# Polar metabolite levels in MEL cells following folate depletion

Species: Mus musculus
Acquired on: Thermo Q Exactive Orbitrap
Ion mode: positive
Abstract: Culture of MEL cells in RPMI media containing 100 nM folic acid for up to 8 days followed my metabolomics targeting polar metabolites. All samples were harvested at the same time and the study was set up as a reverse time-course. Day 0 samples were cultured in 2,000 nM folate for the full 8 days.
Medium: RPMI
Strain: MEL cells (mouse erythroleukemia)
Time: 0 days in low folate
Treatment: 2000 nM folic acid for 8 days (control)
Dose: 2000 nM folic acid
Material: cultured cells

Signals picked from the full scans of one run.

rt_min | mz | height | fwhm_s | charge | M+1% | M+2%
13.44 | 290.123 | 3.7e5 | 172 | - | - | -
13.44 | 715.143 | 1.8e5 | 16 | - | - | -
13.44 | 952.520 | 9.0e4 | 15 | - | - | -
13.47 | 779.700 | 3.8e5 | 40 | - | - | -
13.47 | 857.269 | 1.7e5 | 18 | - | - | -
13.54 | 835.311 | 6.6e4 | 6 | - | - | -
13.57 | 793.497 | 6.9e4 | 7 | - | - | -
13.62 | 933.406 | 1.6e5 | 7 | - | - | -
13.62 | 171.185 | 1.5e5 | 157 | - | - | -
13.62 | 793.595 | 1.3e5 | 7 | - | - | -
13.62 | 793.444 | 1.0e5 | 9 | - | - | -
13.62 | 933.582 | 8.4e4 | 7 | - | - | -
13.62 | 216.631 | 8.4e4 | 21 | - | - | -
13.62 | 952.740 | 6.5e4 | 6 | - | - | -
13.64 | 933.463 | 2.1e5 | 16 | - | - | -
13.64 | 659.824 | 1.7e5 | 13 | - | - | -
13.64 | 881.660 | 9.1e4 | 9 | - | - | -
13.64 | 881.771 | 8.9e4 | 6 | - | - | -
13.64 | 780.063 | 8.0e4 | 10 | - | - | -
13.64 | 130.933 | 6.5e4 | 63 | - | - | -
13.64 | 755.708 | 6.3e4 | 6 | - | - | -
13.64 | 186.124 | 6.2e4 | 16 | - | - | -
13.67 | 779.246 | 1.3e5 | 9 | - | - | -
13.69 | 857.268 | 9.7e4 | 13 | - | - | -
13.69 | 197.017 | 6.8e4 | 103 | - | - | -
13.72 | 186.196 | 3.4e5 | 202 | 1 | 12 | -
13.72 | 130.086 | 3.2e5 | 18 | - | - | -
13.72 | 154.124 | 2.5e5 | 18 | - | - | -
13.72 | 991.805 | 2.4e5 | 6 | - | - | -
13.72 | 933.287 | 1.9e5 | 15 | - | - | -
13.72 | 881.604 | 1.7e5 | 9 | - | - | -
13.72 | 793.495 | 1.4e5 | 15 | - | - | -
13.72 | 659.746 | 1.4e5 | 9 | - | - | -
13.72 | 933.344 | 1.2e5 | 12 | - | - | -
13.72 | 659.900 | 1.1e5 | 7 | - | - | -
13.72 | 933.641 | 1.1e5 | 12 | - | - | -
13.72 | 714.308 | 9.2e4 | 9 | - | - | -
13.72 | 835.203 | 9.1e4 | 6 | - | - | -
13.72 | 214.227 | 7.6e4 | 71 | - | - | -
13.72 | 154.130 | 7.6e4 | 18 | - | - | -
13.72 | 151.012 | 6.4e4 | 55 | - | - | -
13.72 | 660.056 | 6.1e4 | 6 | - | - | -
13.74 | 793.545 | 1.5e5 | 13 | - | - | -
13.74 | 272.112 | 1.4e5 | 82 | - | - | -
13.74 | 881.550 | 1.4e5 | 4 | - | - | -
13.74 | 991.553 | 1.4e5 | 13 | - | - | -
13.74 | 835.258 | 1.2e5 | 15 | - | - | -
13.74 | 991.868 | 1.0e5 | 9 | - | - | -
13.74 | 87.092 | 7.3e4 | 55 | - | - | -
13.74 | 128.070 | 7.1e4 | 63 | - | - | -
13.74 | 755.995 | 7.0e4 | 7 | - | - | -
13.74 | 835.365 | 6.6e4 | 6 | - | - | -
13.74 | 291.126 | 6.1e4 | 60 | - | - | -
13.77 | 991.680 | 1.5e5 | 12 | - | - | -
13.77 | 991.490 | 9.1e4 | 16 | - | - | -
13.79 | 991.742 | 1.4e5 | 18 | - | - | -
13.79 | 933.521 | 1.3e5 | 12 | - | - | -
13.81 | 187.180 | 6.3e4 | 63 | - | - | -
13.86 | 793.697 | 1.1e5 | 7 | - | - | -
13.86 | 149.013 | 1.1e5 | 182 | - | - | -
13.86 | 881.546 | 8.6e4 | 6 | - | - | -
13.86 | 90.095 | 8.0e4 | 19 | - | - | -
13.86 | 933.819 | 6.3e4 | 6 | - | - | -
13.89 | 835.205 | 6.9e4 | 6 | - | - | -
13.91 | 140.126 | 2.0e5 | 221 | - | - | -
13.96 | 793.544 | 1.3e5 | 6 | - | - | -
13.99 | 212.212 | 5.2e5 | 154 | - | - | -
13.99 | 141.139 | 3.5e5 | 264 | - | - | -
13.99 | 991.678 | 1.0e5 | 9 | - | - | -
13.99 | 991.614 | 7.1e4 | 9 | - | - | -
14.01 | 991.552 | 1.1e5 | 7 | - | - | -
14.01 | 857.570 | 7.5e4 | 19 | - | - | -
14.04 | 202.921 | 1.1e5 | 57 | - | - | -
14.06 | 175.108 | 2.7e5 | 29 | - | - | -
14.06 | 933.460 | 1.2e5 | 6 | - | - | -
14.06 | 881.490 | 9.5e4 | 6 | - | - | -
14.09 | 143.154 | 3.5e5 | 331 | - | - | -
14.09 | 715.059 | 1.7e5 | 7 | - | - | -
14.09 | 835.361 | 8.6e4 | 6 | - | - | -
14.09 | 175.056 | 8.0e4 | 6 | - | - | -
14.09 | 835.310 | 7.3e4 | 7 | - | - | -
14.11 | 210.196 | 4.6e5 | 215 | - | - | -
14.11 | 70.065 | 2.6e5 | 7 | - | - | -
14.11 | 144.138 | 1.4e5 | 325 | - | - | -
14.11 | 185.165 | 9.9e4 | 184 | - | - | -
14.11 | 156.149 | 9.6e4 | 48 | - | - | -
14.11 | 213.215 | 6.8e4 | 48 | - | - | -
14.14 | 168.157 | 6.2e4 | 9 | - | - | -
14.16 | 175.111 | 7.6e5 | 10 | - | - | -
14.16 | 177.119 | 7.0e4 | 9 | - | - | -
14.16 | 118.122 | 6.4e4 | 67 | - | - | -
14.19 | 138.105 | 1.7e5 | 6 | - | - | -
14.19 | 245.233 | 1.6e5 | 53 | - | - | -
14.19 | 175.041 | 1.2e5 | 6 | - | - | -
14.19 | 117.139 | 1.2e5 | 55 | - | - | -
14.19 | 211.200 | 8.1e4 | 46 | - | - | -
14.19 | 198.001 | 7.8e4 | 121 | - | - | -
14.19 | 276.074 | 6.4e4 | 20 | - | - | -
14.21 | 779.972 | 1.4e5 | 4 | - | - | -
14.21 | 558.986 | 1.1e5 | 15 | - | - | -
14.21 | 175.099 | 8.3e4 | 9 | - | - | -
14.23 | 217.191 | 9.2e4 | 195 | - | - | -
14.26 | 70.065 | 5.1e5 | 9 | - | - | -
14.26 | 167.154 | 3.6e5 | 250 | - | - | -
14.26 | 218.186 | 3.5e5 | 58 | - | - | -
14.26 | 779.425 | 2.3e5 | 7 | - | - | -
14.26 | 100.112 | 1.0e5 | 37 | - | - | -
14.26 | 582.272 | 9.9e4 | 22 | - | - | -
14.26 | 114.111 | 6.3e4 | 15 | - | - | -
14.28 | 386.206 | 6.1e5 | 15 | 1 | 19 | 2
14.28 | 112.087 | 4.2e5 | 12 | - | - | -
14.28 | 371.212 | 4.0e5 | 13 | - | - | -
14.28 | 157.108 | 1.2e5 | 22 | - | - | -
14.28 | 148.108 | 1.2e5 | 10 | - | - | -
14.28 | 229.199 | 9.2e4 | 102 | - | - | -
14.28 | 179.090 | 7.6e4 | 12 | - | - | -
14.28 | 180.086 | 6.6e4 | 6 | - | - | -
14.29 | 359.238 | 1.9e5 | 13 | - | - | -
14.29 | 292.197 | 1.2e5 | 13 | - | - | -
14.31 | 113.107 | 6.5e5 | 247 | - | - | -
14.31 | 158.092 | 5.3e5 | 28 | - | - | -
14.31 | 116.070 | 3.3e5 | 29 | - | - | -
14.31 | 779.699 | 3.3e5 | 10 | - | - | -
14.31 | 184.130 | 1.4e5 | 25 | - | - | -
14.31 | 393.194 | 1.2e5 | 15 | 1 | 6 | -
14.31 | 235.047 | 1.2e5 | 19 | - | - | -
14.31 | 213.066 | 1.1e5 | 22 | - | - | -
14.31 | 198.104 | 9.8e4 | 15 | - | - | -
14.31 | 91.743 | 9.3e4 | 22 | - | - | -
14.31 | 73.063 | 7.5e4 | 16 | - | - | -
14.31 | 387.176 | 7.4e4 | 16 | - | - | -
14.31 | 235.098 | 7.3e4 | 16 | - | - | -
14.31 | 464.373 | 7.2e4 | 322 | - | - | -
14.31 | 381.220 | 6.3e4 | 13 | - | - | -
14.33 | 184.124 | 6.5e5 | 25 | - | - | -
14.33 | 219.108 | 6.4e5 | 20 | - | - | -
14.33 | 145.108 | 3.4e5 | 22 | - | - | -
14.33 | 213.075 | 1.5e5 | 22 | - | - | -
14.33 | 87.092 | 1.0e5 | 182 | - | - | -
14.33 | 409.158 | 8.9e4 | 13 | - | - | -
14.33 | 391.052 | 8.0e4 | 10 | - | - | -
14.33 | 198.112 | 7.9e4 | 13 | - | - | -
14.33 | 238.114 | 7.1e4 | 12 | - | - | -
14.33 | 102.013 | 6.1e4 | 6 | - | - | -
14.36 | 70.065 | 5.4e5 | 9 | - | - | -
14.36 | 138.105 | 4.0e5 | 10 | - | - | -
14.36 | 173.103 | 3.9e5 | 23 | - | - | -
14.36 | 219.082 | 3.9e5 | 23 | - | - | -
14.36 | 254.092 | 3.2e5 | 25 | - | - | -
14.36 | 175.057 | 2.6e5 | 23 | - | - | -
14.36 | 174.088 | 2.4e5 | 20 | - | - | -
14.36 | 146.092 | 2.1e5 | 23 | - | - | -
14.36 | 129.113 | 2.0e5 | 20 | - | - | -
14.36 | 207.109 | 1.4e5 | 13 | - | - | -
14.36 | 175.041 | 1.2e5 | 16 | - | - | -
14.36 | 128.101 | 1.1e5 | 10 | - | - | -
14.36 | 175.146 | 8.9e4 | 7 | - | - | -
14.36 | 247.176 | 8.6e4 | 9 | - | - | -
14.36 | 114.055 | 7.9e4 | 28 | - | - | -
14.36 | 253.096 | 7.8e4 | 28 | - | - | -
14.36 | 128.082 | 7.7e4 | 19 | - | - | -
14.36 | 319.029 | 7.1e4 | 22 | - | - | -
14.36 | 253.058 | 6.6e4 | 10 | - | - | -
14.38 | 175.103 | 1.8e5 | 20 | - | - | -
14.38 | 136.103 | 1.1e5 | 22 | - | - | -
14.38 | 211.200 | 7.0e4 | 99 | - | - | -
14.38 | 235.056 | 6.7e4 | 13 | - | - | -
14.41 | 714.474 | 2.0e5 | 7 | - | - | -
14.41 | 237.196 | 6.6e4 | 134 | - | - | -
14.43 | 714.727 | 3.2e5 | 4 | - | - | -
14.43 | 159.149 | 2.5e5 | 318 | - | - | -
14.43 | 436.342 | 1.7e5 | 515 | - | - | -
14.43 | 428.036 | 1.4e5 | 16 | - | - | -
14.43 | 145.170 | 1.4e5 | 144 | - | - | -
14.43 | 228.232 | 7.9e4 | 266 | - | - | -
14.43 | 241.064 | 7.1e4 | 7 | - | - | -
14.43 | 245.222 | 6.5e4 | 9 | - | - | -
14.45 | 138.105 | 2.8e5 | 10 | - | - | -
14.45 | 779.518 | 2.1e5 | 6 | - | - | -
14.45 | 120.102 | 7.4e4 | 170 | - | - | -
14.45 | 763.401 | 6.9e4 | 7 | - | - | -
14.48 | 257.153 | 7.1e4 | 6 | - | - | -
14.48 | 214.227 | 7.0e4 | 85 | - | - | -
14.50 | 933.341 | 7.8e4 | 10 | - | - | -
14.53 | 175.128 | 4.8e5 | 28 | - | - | -
14.55 | 714.475 | 1.6e5 | 16 | - | - | -
14.55 | 779.608 | 1.4e5 | 15 | - | - | -
14.55 | 290.268 | 6.4e4 | 79 | - | - | -
14.60 | 184.181 | 6.6e5 | 280 | 1 | 15 | -
14.60 | 175.111 | 3.8e5 | 12 | - | - | -
14.60 | 175.112 | 3.4e5 | 6 | - | - | -
14.60 | 180.086 | 7.1e4 | 57 | - | - | -
14.60 | 148.060 | 6.5e4 | 39 | - | - | -
14.60 | 187.180 | 6.5e4 | 168 | - | - | -
14.63 | 339.264 | 3.5e5 | 452 | - | - | -
14.63 | 72.081 | 1.8e5 | 325 | - | - | -
14.63 | 89.107 | 1.2e5 | 333 | - | - | -
14.63 | 714.391 | 8.0e4 | 7 | - | - | -
14.63 | 227.175 | 6.9e4 | 192 | - | - | -
14.65 | 714.976 | 9.7e4 | 13 | - | - | -
14.65 | 779.792 | 7.1e4 | 6 | - | - | -
14.68 | 715.894 | 7.0e4 | 6 | - | - | -
14.68 | 857.469 | 6.6e4 | 6 | - | - | -
14.70 | 175.130 | 1.9e5 | 41 | - | - | -
14.70 | 149.013 | 9.9e4 | 174 | - | - | -
14.73 | 150.112 | 8.7e4 | 261 | - | - | -
14.75 | 714.810 | 1.7e5 | 19 | - | - | -
14.75 | 156.149 | 9.7e4 | 264 | - | - | -
14.76 | 252.163 | 4.4e5 | 3 | 2 | 23 | -
14.76 | 300.645 | 3.1e5 | 3 | 2 | 26 | -
14.83 | 779.518 | 1.1e5 | 10 | - | - | -
14.83 | 289.248 | 1.0e5 | 250 | - | - | -
14.88 | 182.165 | 2.4e5 | 222 | - | - | -
14.88 | 779.608 | 8.2e4 | 7 | - | - | -
14.98 | 217.191 | 8.0e4 | 257 | - | - | -
15.00 | 714.391 | 7.1e4 | 6 | - | - | -
15.13 | 779.609 | 8.1e4 | 8 | - | - | -
15.18 | 779.519 | 7.8e4 | 15 | - | - | -
15.18 | 153.051 | 6.2e4 | 250 | - | - | -
15.25 | 714.892 | 8.6e4 | 5 | - | - | -
15.48 | 182.024 | 6.4e4 | 230 | - | - | -
15.48 | 158.117 | 6.3e4 | 256 | - | - | -
15.50 | 157.133 | 1.4e5 | 322 | - | - | -
15.50 | 156.077 | 9.1e4 | 212 | - | - | -
15.63 | 714.811 | 7.0e4 | 12 | - | - | -
15.63 | 714.727 | 6.8e4 | 23 | - | - | -
15.68 | 714.642 | 9.9e4 | 5 | - | - | -
15.73 | 130.933 | 8.0e4 | 221 | - | - | -
15.75 | 176.139 | 7.7e4 | 63 | - | - | -
15.85 | 714.560 | 6.7e4 | 5 | - | - | -
15.88 | 270.148 | 6.3e4 | 44 | - | - | -
16.43 | 287.244 | 2.0e5 | 69 | - | - | -
16.73 | 148.097 | 6.9e4 | 260 | - | - | -
17.08 | 346.982 | 6.5e4 | 145 | - | - | -
17.21 | 159.168 | 1.4e5 | 89 | - | - | -
17.44 | 351.937 | 1.0e5 | 163 | 1 | 21 | -
17.44 | 233.967 | 8.5e4 | 154 | - | - | -
17.54 | 257.153 | 8.5e4 | 20 | - | - | -
17.74 | 195.088 | 7.1e4 | 256 | - | - | -
18.01 | 155.990 | 7.1e4 | 146 | - | - | -
18.04 | 273.960 | 1.0e5 | 127 | - | - | -
18.17 | 198.001 | 1.5e5 | 202 | - | - | -
18.17 | 126.055 | 8.5e4 | 266 | - | - | -
18.24 | 374.903 | 1.0e5 | 124 | - | - | -
18.24 | 120.023 | 1.0e5 | 113 | - | - | -
18.24 | 174.001 | 8.7e4 | 139 | - | - | -
18.25 | 297.960 | 6.2e4 | 126 | - | - | -
18.27 | 143.039 | 6.4e5 | 181 | 1 | 5 | -
18.27 | 197.017 | 1.9e5 | 192 | - | - | -
18.27 | 119.039 | 1.2e5 | 104 | - | - | -
18.27 | 102.013 | 8.7e4 | 149 | - | - | -
18.27 | 136.021 | 7.1e4 | 259 | - | - | -
18.44 | 181.939 | 8.6e4 | 24 | - | - | -
18.47 | 296.926 | 1.0e5 | 53 | - | - | -
18.49 | 146.165 | 2.3e5 | 145 | - | - | -
18.54 | 250.051 | 8.6e4 | 12 | - | - | -
18.54 | 218.948 | 7.7e4 | 25 | - | - | -
18.57 | 263.146 | 2.1e5 | 21 | 1 | 12 | -
18.67 | 136.950 | 1.6e5 | 64 | - | - | -
18.69 | 140.971 | 6.3e5 | 19 | - | - | -
18.69 | 162.929 | 4.1e5 | 16 | - | - | -
18.69 | 144.927 | 3.3e5 | 14 | - | - | -
18.69 | 96.957 | 1.2e5 | 22 | - | - | -
18.69 | 813.774 | 6.2e4 | 6 | - | - | -
18.74 | 202.921 | 6.5e5 | 21 | - | - | -
18.74 | 268.893 | 4.0e5 | 31 | - | - | -
18.74 | 180.964 | 3.1e5 | 16 | - | - | -
18.74 | 206.943 | 2.2e5 | 20 | - | - | -
18.74 | 186.944 | 1.2e5 | 13 | - | - | -
18.74 | 308.885 | 3.1e5 | 17 | - | - | -
18.76 | 128.948 | 7.8e5 | 7 | - | - | -
18.76 | 250.891 | 1.2e5 | 13 | - | - | -
18.76 | 583.275 | 1.1e5 | 13 | - | - | -
18.76 | 226.936 | 7.6e4 | 12 | - | - | -
18.76 | 269.210 | 6.6e4 | 4 | - | - | -
18.79 | 312.907 | 2.3e5 | 14 | - | - | -
18.79 | 217.104 | 1.4e5 | 7 | - | - | -
18.79 | 334.865 | 1.1e5 | 14 | - | - | -
18.79 | 292.920 | 7.9e4 | 5 | - | - | -
18.79 | 296.051 | 7.3e4 | 6 | - | - | -
18.79 | 256.059 | 7.7e4 | 7 | - | - | -
18.81 | 140.068 | 1.3e5 | 11 | - | - | -
18.81 | 352.899 | 9.6e4 | 12 | - | - | -
18.81 | 524.836 | 9.5e4 | 6 | - | - | -
18.81 | 498.830 | 8.0e4 | 7 | - | - | -
18.81 | 487.365 | 6.3e4 | 4 | - | - | -
18.83 | 128.904 | 2.8e5 | 13 | - | - | -
18.83 | 162.953 | 1.9e5 | 19 | - | - | -
18.83 | 478.347 | 1.0e5 | 11 | - | - | -
18.83 | 401.898 | 8.0e4 | 3 | - | - | -
18.83 | 378.905 | 7.4e4 | 10 | - | - | -
18.83 | 356.856 | 6.3e4 | 7 | - | - | -
18.86 | 234.077 | 6.4e5 | 51 | - | - | -
18.86 | 234.927 | 4.5e5 | 7 | - | - | -
18.86 | 708.311 | 1.7e5 | 7 | - | - | -
18.86 | 398.872 | 1.5e5 | 9 | - | - | -
18.86 | 537.873 | 1.5e5 | 6 | - | - | -
18.86 | 358.880 | 1.4e5 | 4 | - | - | -
18.86 | 436.857 | 8.3e4 | 4 | - | - | -
18.86 | 360.893 | 7.5e4 | 7 | - | - | -
18.86 | 440.828 | 7.4e4 | 11 | - | - | -
18.86 | 274.930 | 6.2e4 | 6 | - | - | -
18.88 | 531.815 | 1.5e5 | 3 | - | - | -
18.88 | 290.883 | 1.2e5 | 9 | - | - | -
18.88 | 549.366 | 1.2e5 | 5 | - | - | -
18.88 | 315.906 | 8.4e4 | 3 | - | - | -
18.90 | 168.938 | 3.8e5 | 13 | - | - | -
18.90 | 781.803 | 3.6e5 | 20 | - | - | -
18.90 | 668.293 | 3.3e5 | 6 | - | - | -
18.90 | 378.879 | 2.8e5 | 17 | - | - | -
18.90 | 70.754 | 1.7e5 | 9 | - | - | -
18.90 | 446.813 | 1.5e5 | 6 | - | - | -
18.90 | 418.871 | 1.0e5 | 7 | - | - | -
18.93 | 168.953 | 3.9e5 | 10 | - | - | -
18.93 | 686.829 | 3.1e5 | 9 | - | - | -
18.93 | 168.953 | 3.0e5 | 9 | - | - | -
18.93 | 340.902 | 2.9e5 | 10 | - | - | -
18.93 | 812.802 | 2.4e5 | 7 | - | - | -
18.93 | 414.849 | 2.4e5 | 17 | - | - | -
18.93 | 307.895 | 1.9e5 | 4 | - | - | -
18.93 | 72.757 | 1.8e5 | 9 | - | - | -
18.93 | 235.012 | 1.7e5 | 11 | - | - | -
18.93 | 635.821 | 1.7e5 | 6 | - | - | -
18.93 | 520.339 | 1.7e5 | 3 | - | - | -
18.93 | 467.842 | 1.5e5 | 3 | - | - | -
18.93 | 254.932 | 1.3e5 | 9 | - | - | -
18.93 | 332.868 | 1.3e5 | 7 | - | - | -
18.93 | 414.361 | 9.1e4 | 4 | - | - | -
18.93 | 504.803 | 8.9e4 | 7 | - | - | -
18.93 | 414.269 | 1.1e5 | 7 | - | - | -
18.95 | 320.904 | 5.9e5 | 33 | - | - | -
18.95 | 823.795 | 5.7e5 | 25 | - | - | -
18.95 | 128.992 | 5.6e5 | 18 | - | - | -
18.95 | 721.777 | 5.3e5 | 23 | - | - | -
18.95 | 805.759 | 5.3e5 | 10 | - | - | -
18.95 | 854.293 | 5.0e5 | 24 | - | - | -
18.95 | 907.275 | 4.5e5 | 21 | - | - | -
18.95 | 896.284 | 4.0e5 | 13 | - | - | -
18.95 | 656.831 | 3.7e5 | 20 | - | - | -
18.95 | 887.266 | 3.6e5 | 7 | 2 | 86 | -
18.95 | 250.948 | 3.5e5 | 14 | - | - | -
18.95 | 129.002 | 3.4e5 | 26 | - | - | -
18.95 | 834.784 | 3.2e5 | 7 | - | - | -
18.95 | 510.850 | 2.8e5 | 25 | - | - | -
18.95 | 72.757 | 2.4e5 | 25 | - | - | -
18.95 | 463.872 | 2.0e5 | 5 | - | - | -
18.95 | 77.643 | 1.7e5 | 8 | - | - | -
18.95 | 518.364 | 1.1e5 | 7 | - | - | -
18.96 | 358.879 | 1.5e5 | 6 | - | - | -
18.98 | 234.905 | 8.2e5 | 40 | - | - | -
18.98 | 762.764 | 6.2e5 | 24 | - | - | -
18.98 | 426.868 | 4.9e5 | 31 | - | - | -
18.98 | 613.338 | 4.9e5 | 24 | - | - | -
18.98 | 340.860 | 4.0e5 | 30 | - | - | -
18.98 | 759.320 | 3.9e5 | 23 | - | - | -
18.98 | 638.796 | 3.7e5 | 25 | - | - | -
18.98 | 719.803 | 3.2e5 | 16 | - | - | -
18.98 | 371.881 | 2.9e5 | 16 | - | - | -
18.98 | 789.819 | 2.8e5 | 13 | - | - | -
18.98 | 795.737 | 2.6e5 | 7 | - | - | -
18.98 | 817.719 | 2.3e5 | 8 | - | - | -
18.98 | 708.811 | 2.3e5 | 10 | - | - | -
18.98 | 688.301 | 2.1e5 | 7 | - | - | -
18.98 | 480.821 | 1.9e5 | 14 | - | - | -
18.98 | 467.357 | 1.8e5 | 13 | - | - | -
18.98 | 75.200 | 1.8e5 | 33 | - | - | -
18.98 | 100.751 | 1.5e5 | 7 | - | - | -
18.98 | 498.829 | 1.5e5 | 4 | - | - | -
18.98 | 274.894 | 5.7e5 | 30 | - | - | -
19.00 | 413.859 | 7.5e5 | 14 | - | - | -
19.00 | 686.329 | 7.2e5 | 23 | - | - | -
19.00 | 877.747 | 7.0e5 | 18 | - | - | -
19.00 | 870.701 | 6.9e5 | 23 | - | - | -
19.00 | 625.800 | 6.5e5 | 25 | - | - | -
19.00 | 509.849 | 6.5e5 | 21 | - | - | -
19.00 | 717.831 | 6.4e5 | 28 | 1 | 35 | -
19.00 | 531.832 | 6.1e5 | 24 | - | - | -
19.00 | 317.915 | 4.6e5 | 25 | - | - | -
19.00 | 657.302 | 4.2e5 | 10 | - | - | -
19.00 | 624.329 | 4.1e5 | 24 | 2 | 58 | -
19.00 | 865.785 | 3.7e5 | 14 | - | - | -
19.00 | 633.347 | 3.7e5 | 23 | - | - | -
19.00 | 976.664 | 3.5e5 | 21 | - | - | -
19.00 | 666.821 | 3.1e5 | 17 | - | - | -
19.00 | 594.831 | 3.0e5 | 16 | - | - | -
19.00 | 550.869 | 3.0e5 | 16 | - | - | -
19.00 | 466.886 | 2.8e5 | 26 | - | - | -
19.00 | 357.908 | 2.7e5 | 25 | - | - | -
19.00 | 896.786 | 2.5e5 | 7 | - | - | -
19.00 | 551.839 | 2.2e5 | 6 | - | - | -
19.00 | 70.316 | 2.0e5 | 23 | - | - | -
19.00 | 949.767 | 1.9e5 | 14 | - | - | -
19.00 | 292.876 | 1.7e5 | 16 | - | - | -
19.00 | 972.719 | 1.6e5 | 8 | - | - | -
19.00 | 79.646 | 1.6e5 | 11 | - | - | -
19.00 | 275.029 | 1.3e5 | 4 | - | - | -
19.00 | 441.297 | 9.8e4 | 10 | - | - | -
19.02 | 739.312 | 6.3e5 | 27 | - | - | -
19.02 | 792.293 | 5.0e5 | 18 | 2 | 54 | -
19.02 | 961.727 | 4.4e5 | 8 | - | - | -
